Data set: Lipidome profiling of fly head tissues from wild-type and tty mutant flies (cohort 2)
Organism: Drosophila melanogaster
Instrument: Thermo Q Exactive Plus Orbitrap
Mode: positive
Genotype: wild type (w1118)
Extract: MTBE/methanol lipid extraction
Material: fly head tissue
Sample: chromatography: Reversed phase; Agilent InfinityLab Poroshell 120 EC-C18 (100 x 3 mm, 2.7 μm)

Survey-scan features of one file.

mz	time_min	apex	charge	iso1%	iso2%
710.680	17.59	1.8e5	-	-	-
951.834	17.62	2.4e5	1	70	25
946.879	17.64	1.1e6	1	73	22
895.808	17.64	4.6e5	1	62	21
1127.061	17.64	1.4e5	1	100	-
960.930	17.64	1.5e5	1	75	-
698.671	17.66	5.0e5	1	20	-
972.894	17.66	2.3e5	1	76	-
391.284	17.67	4.3e5	-	-	-
717.594	17.69	1.9e5	1	57	-
724.696	17.70	3.1e5	-	-	-
725.699	17.73	1.7e5	-	-	-
916.868	17.74	4.2e5	1	63	-
921.824	17.75	1.5e5	-	-	-
961.898	17.77	1.1e6	-	-	-
939.834	17.77	2.3e5	1	67	25
934.879	17.77	9.1e5	1	71	24
986.910	17.81	7.7e5	-	-	-
965.850	17.81	4.7e5	1	59	21
962.901	17.81	4.0e5	-	-	-
385.382	17.81	1.8e5	-	-	-
991.866	17.84	2.2e5	1	70	-
689.620	17.84	2.0e5	1	53	-
987.914	17.84	5.4e5	1	43	-
1012.926	17.89	2.4e5	1	70	31
399.398	17.95	1.6e5	1	31	-
703.636	17.96	2.4e5	-	-	-
892.869	18.04	4.1e5	1	66	23
974.911	18.04	1.6e5	1	73	29
897.824	18.05	1.7e5	1	57	22
918.884	18.08	6.0e5	1	66	-
923.840	18.09	2.4e5	1	68	25
920.892	18.11	1.3e5	-	-	-
1195.124	18.20	8.3e5	1	90	39
962.911	18.22	1.8e5	1	71	-
988.926	18.25	3.4e5	1	66	22
1014.942	18.27	2.8e5	1	72	29
406.279	18.49	2.8e5	-	-	-
946.916	18.59	1.3e5	-	-	-
774.806	18.97	2.4e5	1	61	17
